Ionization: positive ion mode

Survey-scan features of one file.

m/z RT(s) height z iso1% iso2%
165.985 315 5.1e0 - - -
109.970 316 1.5e1 - - -
118.968 317 8.6e0 - - -
223.988 317 8.1e0 - - -
124.957 319 1.3e1 - - -
144.964 319 1.0e1 - - -
211.440 319 6.1e0 - - -
109.518 319 4.1e0 - - -
135.973 320 1.9e1 - - -
161.974 320 1.1e1 - - -
142.991 321 1.9e1 - - -
108.966 321 1.4e1 - - -
153.130 321 7.1e0 - - -
156.970 322 9.6e0 - - -
236.951 322 8.1e0 - - -
127.974 322 5.1e0 - - -
647.146 322 4.6e0 - - -
144.993 323 6.1e0 - - -
383.851 323 4.1e0 - - -
126.974 324 1.3e1 - - -
118.959 324 8.8e0 - - -
188.428 324 5.1e0 - - -
179.995 324 4.1e0 - - -
112.960 325 1.5e1 - - -
185.991 325 1.3e1 - - -
433.765 326 5.1e0 - - -
108.517 329 1.1e1 - - -
102.510 330 1.7e1 - - -
236.171 330 1.2e1 - - -
155.978 330 1.1e1 - - -
266.888 330 6.1e0 - - -
265.892 331 1.6e1 - - -
126.969 331 1.3e1 - - -
306.897 331 1.0e1 - - -
102.967 331 7.2e0 - - -
444.786 332 5.9e0 - - -
135.976 333 1.7e1 - - -
187.929 333 1.6e1 - - -
124.963 333 1.2e1 - - -
118.966 333 9.7e0 - - -
272.863 333 4.4e0 - - -
185.929 334 1.4e1 - - -
111.976 334 1.1e1 - - -
243.895 335 1.3e1 - - -
301.869 335 8.1e0 - - -
144.962 336 1.1e1 - - -
298.869 337 1.0e1 - - -
108.518 337 1.0e1 - - -
223.999 337 8.1e0 - - -
116.974 338 9.1e0 - - -
254.865 339 7.1e0 - - -
181.928 340 1.3e1 - - -
179.995 340 4.1e0 - - -
184.927 341 1.4e1 - - -
185.927 341 1.4e1 - - -
102.015 341 7.1e0 - - -
133.934 341 4.1e0 - - -
297.096 342 1.2e1 - - -
252.866 342 1.1e1 - - -
211.433 342 6.1e0 - - -
777.356 343 1.4e1 - - -
208.947 343 4.1e0 - - -
100.411 343 4.1e0 - - -
119.963 344 1.8e1 - - -
126.974 344 1.4e1 - - -
174.962 344 5.1e0 - - -
116.966 345 1.2e1 - - -
110.980 345 9.5e0 - - -
118.967 345 9.1e0 - - -
450.761 345 4.1e0 - - -
109.974 346 1.6e1 - - -
185.990 347 1.2e1 - - -
184.934 348 1.5e1 - - -
181.932 348 1.4e1 - - -
100.059 348 4.1e0 - - -
224.001 350 6.1e0 - - -
106.527 350 3.0e0 - - -
116.977 351 1.2e1 - - -
296.889 351 1.2e1 - - -
128.037 351 9.1e0 - - -
155.973 351 8.1e0 - - -
259.866 351 6.1e0 - - -
378.854 351 5.1e0 - - -
114.972 352 1.6e1 - - -
260.897 352 1.0e1 - - -
153.127 352 9.1e0 - - -
189.929 352 8.1e0 - - -
411.799 352 3.0e0 - - -
153.965 353 1.4e1 - - -
267.904 353 1.4e1 - - -
183.970 353 8.1e0 - - -
575.188 354 5.0e0 - - -
100.960 355 1.9e1 - - -
158.012 355 1.3e1 - - -
444.778 355 5.5e0 - - -
101.098 356 8.1e0 - - -
147.954 357 1.6e1 - - -
189.935 357 1.2e1 - - -
236.944 357 8.1e0 - - -
100.427 357 4.1e0 - - -
388.933 358 3.0e0 - - -
124.963 359 1.4e1 - - -
188.981 359 7.1e0 - - -
130.969 360 2.0e1 - - -
185.930 360 1.0e1 - - -
178.998 361 1.8e1 - - -
262.900 362 8.1e0 - - -
250.870 365 1.3e1 - - -
223.073 365 8.1e0 - - -
153.132 366 7.1e0 - - -
211.438 367 9.1e0 - - -
111.523 367 8.1e0 - - -
266.902 367 8.1e0 - - -
149.943 368 1.0e1 - - -
223.999 368 7.1e0 - - -
188.978 368 6.1e0 - - -
178.994 369 1.7e1 - - -
300.867 369 1.1e1 - - -
128.033 369 5.1e0 - - -
455.776 369 4.1e0 - - -
158.010 370 1.4e1 - - -
144.969 370 1.1e1 - - -
126.974 370 8.1e0 - - -
153.132 370 7.1e0 - - -
184.931 371 1.6e1 - - -
270.885 371 5.1e0 - - -
185.990 372 1.3e1 - - -
119.963 374 1.8e1 - - -
110.984 374 1.3e1 - - -
153.967 374 1.3e1 - - -
259.863 374 8.1e0 - - -
102.009 374 5.1e0 - - -
131.979 374 4.0e0 - - -
161.977 375 7.1e0 - - -
109.515 375 5.5e0 - - -
294.895 375 4.1e0 - - -
118.967 376 1.1e1 - - -
158.005 381 1.3e1 - - -
298.092 381 1.1e1 - - -
252.866 381 9.1e0 - - -
329.820 381 7.1e0 - - -
109.974 382 1.6e1 - - -
144.971 382 1.4e1 - - -
153.963 383 1.6e1 - - -
184.930 383 1.3e1 - - -
185.994 383 1.1e1 - - -
211.432 383 8.1e0 - - -
149.991 383 6.1e0 - - -
130.972 384 1.9e1 - - -
236.947 384 1.1e1 - - -
159.970 384 1.0e1 - - -
124.965 385 1.2e1 - - -
128.033 385 8.1e0 - - -
181.929 386 1.2e1 - - -
391.289 386 9.9e0 - - -
127.974 386 6.1e0 - - -
223.068 386 4.3e0 - - -
223.998 387 1.2e1 - - -
477.729 387 3.0e0 - - -
112.519 387 3.0e0 - - -
187.931 388 1.9e1 - - -
116.974 389 1.2e1 - - -
146.963 389 9.1e0 - - -
111.520 390 8.9e0 - - -
103.966 390 8.1e0 - - -
238.906 392 7.1e0 - - -
522.222 392 4.1e0 - - -
156.975 393 1.0e1 - - -
114.080 393 4.4e0 - - -
158.008 394 1.5e1 - - -
118.964 394 1.2e1 - - -
257.849 394 5.0e0 - - -
112.961 395 1.6e1 - - -
113.941 395 8.2e0 - - -
153.961 396 1.2e1 - - -
187.932 397 1.7e1 - - -
179.074 397 8.1e0 - - -
252.863 397 8.1e0 - - -
244.896 397 8.1e0 - - -
241.892 398 1.1e1 - - -
153.135 398 8.1e0 - - -
185.989 399 1.1e1 - - -
297.870 399 7.1e0 - - -
441.777 399 5.1e0 - - -
293.886 400 1.1e1 - - -
183.935 400 8.2e0 - - -
294.880 401 1.1e1 - - -
440.757 401 4.1e0 - - -
250.874 402 1.1e1 - - -
100.403 403 5.1e0 - - -
100.718 404 4.1e0 - - -
291.891 405 1.3e1 - - -
111.978 405 8.1e0 - - -
119.963 406 1.5e1 - - -
124.963 406 1.3e1 - - -
284.914 406 5.1e0 - - -
298.863 407 1.0e1 - - -
184.935 407 8.1e0 - - -
275.904 407 4.1e0 - - -
103.967 408 8.0e0 - - -
